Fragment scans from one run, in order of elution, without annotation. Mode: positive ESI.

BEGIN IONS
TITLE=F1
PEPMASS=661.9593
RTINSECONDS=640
659.470 100
421.239 6
333.190 5
311.297 11
221.137 6
210.114 6
188.105 5
177.113 12
166.091 8
144.077 19
133.085 16
END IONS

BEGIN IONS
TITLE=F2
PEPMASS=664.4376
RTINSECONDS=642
664.436 100
661.478 14
312.304 8
311.293 27
309.276 6
215.132 5
177.112 7
166.091 6
133.091 8
END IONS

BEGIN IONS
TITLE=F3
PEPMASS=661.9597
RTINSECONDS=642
659.470 100
377.214 8
333.193 7
311.297 7
309.280 8
166.089 8
144.075 12
133.086 11
END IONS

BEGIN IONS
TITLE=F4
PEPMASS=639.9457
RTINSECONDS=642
333.184 53
312.295 55
311.295 97
309.279 79
283.264 96
282.256 42
281.247 60
255.232 45
253.217 85
221.139 53
177.112 77
166.093 53
144.079 55
133.087 100
END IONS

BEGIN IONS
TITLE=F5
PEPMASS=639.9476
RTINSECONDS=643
637.561 31
636.553 25
377.215 49
312.296 24
311.296 39
310.283 30
309.280 38
283.263 54
281.250 31
254.219 45
253.216 100
177.113 38
144.076 31
133.087 48
END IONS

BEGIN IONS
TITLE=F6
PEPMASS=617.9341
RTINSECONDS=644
615.445 100
421.243 13
377.216 9
296.298 10
188.103 8
177.110 16
166.092 9
144.080 15
133.086 23
END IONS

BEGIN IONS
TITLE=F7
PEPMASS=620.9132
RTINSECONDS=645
620.912 100
613.342 8
485.383 8
215.128 7
177.111 6
166.089 6
144.076 6
133.087 7
END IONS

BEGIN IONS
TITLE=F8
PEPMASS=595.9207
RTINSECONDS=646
377.214 41
283.260 22
269.246 67
255.233 100
241.212 23
227.201 26
221.137 42
188.104 29
177.113 43
166.091 42
144.077 40
133.087 56
END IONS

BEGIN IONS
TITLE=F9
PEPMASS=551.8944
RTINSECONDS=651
377.214 36
333.188 38
221.139 44
177.111 100
166.090 37
144.077 40
133.086 65
END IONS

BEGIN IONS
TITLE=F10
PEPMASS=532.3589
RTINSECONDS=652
532.358 100
525.288 7
377.214 5
177.115 11
144.078 8
END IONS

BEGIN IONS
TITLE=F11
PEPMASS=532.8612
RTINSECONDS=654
532.860 100
525.287 11
419.229 12
END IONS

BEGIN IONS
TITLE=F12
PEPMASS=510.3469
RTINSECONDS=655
510.344 100
481.260 9
421.246 6
377.224 7
144.077 7
133.085 9
END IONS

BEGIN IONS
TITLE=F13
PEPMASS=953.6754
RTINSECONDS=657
954.139 4
953.674 100
END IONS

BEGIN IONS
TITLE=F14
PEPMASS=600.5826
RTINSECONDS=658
600.582 100
598.546 6
320.314 8
319.309 23
306.281 13
296.316 5
295.309 24
282.279 11
269.248 8
255.232 9
193.052 13
END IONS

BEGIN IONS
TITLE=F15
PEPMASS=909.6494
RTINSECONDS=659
909.648 100
133.090 2
END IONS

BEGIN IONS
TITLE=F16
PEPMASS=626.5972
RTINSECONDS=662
626.595 100
624.562 7
321.328 17
320.313 7
319.311 21
308.293 11
306.280 6
295.261 7
283.263 8
267.232 5
255.235 7
END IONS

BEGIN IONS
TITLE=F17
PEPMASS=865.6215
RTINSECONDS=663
865.620 100
END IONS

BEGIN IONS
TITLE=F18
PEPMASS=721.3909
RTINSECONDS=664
721.390 100
719.519 3
719.397 3
718.511 3
596.256 2
595.252 3
448.237 2
447.233 4
429.230 2
311.292 3
309.273 2
END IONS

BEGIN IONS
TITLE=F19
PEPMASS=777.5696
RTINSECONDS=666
777.569 100
133.087 1
END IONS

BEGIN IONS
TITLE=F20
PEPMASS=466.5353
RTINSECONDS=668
466.536 100
270.317 4
END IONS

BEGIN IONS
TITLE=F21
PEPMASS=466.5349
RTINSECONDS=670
466.533 100
END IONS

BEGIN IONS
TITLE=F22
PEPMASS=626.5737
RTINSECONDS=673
626.573 35
319.311 5
298.281 6
297.282 22
295.262 5
285.271 5
284.270 17
283.264 95
270.250 18
269.248 100
255.233 31
END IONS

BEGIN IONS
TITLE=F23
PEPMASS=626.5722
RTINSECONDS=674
626.574 37
624.520 3
299.284 3
298.283 5
297.279 25
285.272 4
284.267 24
283.263 97
271.252 4
270.251 22
269.248 100
256.236 7
255.232 29
241.213 4
END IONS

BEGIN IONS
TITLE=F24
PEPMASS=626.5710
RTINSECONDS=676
626.571 35
321.330 3
311.293 2
298.282 3
297.279 23
285.270 3
284.266 20
283.263 100
271.253 3
270.250 15
269.248 83
256.235 6
255.231 37
END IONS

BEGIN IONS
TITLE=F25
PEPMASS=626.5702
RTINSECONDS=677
626.570 34
321.325 7
311.294 3
308.295 3
298.282 4
297.279 20
284.265 20
283.263 100
271.258 2
270.250 15
269.247 84
256.234 7
255.232 44
241.216 2
END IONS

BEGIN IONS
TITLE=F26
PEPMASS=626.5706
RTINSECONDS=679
626.569 36
322.330 5
321.326 27
311.294 3
308.294 11
298.281 6
297.278 23
284.266 20
283.263 100
270.251 17
269.248 88
256.236 6
255.232 34
241.217 3
END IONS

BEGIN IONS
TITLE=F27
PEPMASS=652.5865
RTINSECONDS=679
652.588 82
311.291 6
310.282 19
309.279 100
297.278 20
296.266 9
295.263 55
284.266 13
283.263 70
282.251 7
281.248 34
270.251 16
269.248 88
255.232 23
END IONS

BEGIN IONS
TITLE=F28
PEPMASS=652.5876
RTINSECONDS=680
652.586 71
311.291 9
310.283 23
309.279 100
297.278 22
296.266 12
295.263 63
284.266 19
283.264 95
282.252 7
281.248 34
270.251 20
269.249 89
255.232 19
END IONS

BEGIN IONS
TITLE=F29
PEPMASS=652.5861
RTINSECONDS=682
652.586 77
311.295 18
310.284 17
309.279 100
297.277 24
296.267 14
295.262 64
284.267 20
283.263 100
282.252 11
281.248 33
270.249 22
269.247 90
255.230 21
END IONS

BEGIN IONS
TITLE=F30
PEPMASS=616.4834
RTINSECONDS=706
616.480 44
615.479 100
END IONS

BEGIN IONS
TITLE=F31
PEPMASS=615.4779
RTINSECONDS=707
615.477 100
284.272 5
END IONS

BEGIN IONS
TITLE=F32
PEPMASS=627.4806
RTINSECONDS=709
627.482 100
625.466 7
625.409 6
END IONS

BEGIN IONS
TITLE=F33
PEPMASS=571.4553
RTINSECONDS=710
571.455 100
569.446 3
264.271 3
END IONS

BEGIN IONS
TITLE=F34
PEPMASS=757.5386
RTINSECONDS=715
757.539 100
228.201 5
227.197 8
133.088 3
END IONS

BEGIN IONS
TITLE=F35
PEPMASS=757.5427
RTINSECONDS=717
757.541 100
227.201 8
145.118 5
END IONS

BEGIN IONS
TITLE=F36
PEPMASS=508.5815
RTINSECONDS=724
508.581 100
270.318 5
END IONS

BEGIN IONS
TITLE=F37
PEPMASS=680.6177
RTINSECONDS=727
680.617 54
323.294 4
312.300 4
311.295 23
310.281 23
309.279 100
298.282 12
297.279 51
296.265 2
295.263 14
284.267 14
283.263 78
281.249 8
END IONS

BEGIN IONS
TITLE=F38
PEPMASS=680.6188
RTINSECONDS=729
680.618 42
323.293 5
312.298 3
311.294 20
310.282 20
309.280 100
298.283 10
297.279 51
296.265 3
295.263 12
284.267 15
283.264 62
281.248 4
END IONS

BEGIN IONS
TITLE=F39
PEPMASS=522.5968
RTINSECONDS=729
522.597 100
520.581 12
END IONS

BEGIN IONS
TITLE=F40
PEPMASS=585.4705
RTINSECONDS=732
585.470 100
583.451 6
582.439 5
END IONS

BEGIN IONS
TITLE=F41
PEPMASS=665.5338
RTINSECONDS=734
665.535 56
312.298 9
311.295 92
310.283 3
309.280 10
297.278 3
284.266 7
283.264 100
END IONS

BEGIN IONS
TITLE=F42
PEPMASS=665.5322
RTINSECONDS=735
665.532 93
663.552 2
312.298 8
311.295 96
309.279 12
297.278 4
284.265 12
283.264 100
END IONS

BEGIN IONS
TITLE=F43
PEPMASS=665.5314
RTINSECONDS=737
665.531 51
663.508 2
662.454 4
312.297 9
311.295 100
309.281 11
284.266 6
283.263 86
END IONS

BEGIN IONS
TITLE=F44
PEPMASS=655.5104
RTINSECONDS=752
655.511 100
652.503 6
309.277 6
283.260 12
END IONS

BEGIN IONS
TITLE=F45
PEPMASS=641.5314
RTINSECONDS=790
641.530 100
639.611 5
639.515 26
312.297 5
311.292 14
284.267 9
283.264 18
END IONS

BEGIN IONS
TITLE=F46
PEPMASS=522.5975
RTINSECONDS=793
522.597 100
270.312 4
END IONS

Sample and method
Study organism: Homo sapiens
Mass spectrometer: maXis
Material: child mattress dust
Health: no asthma
Data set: Mattress Dust
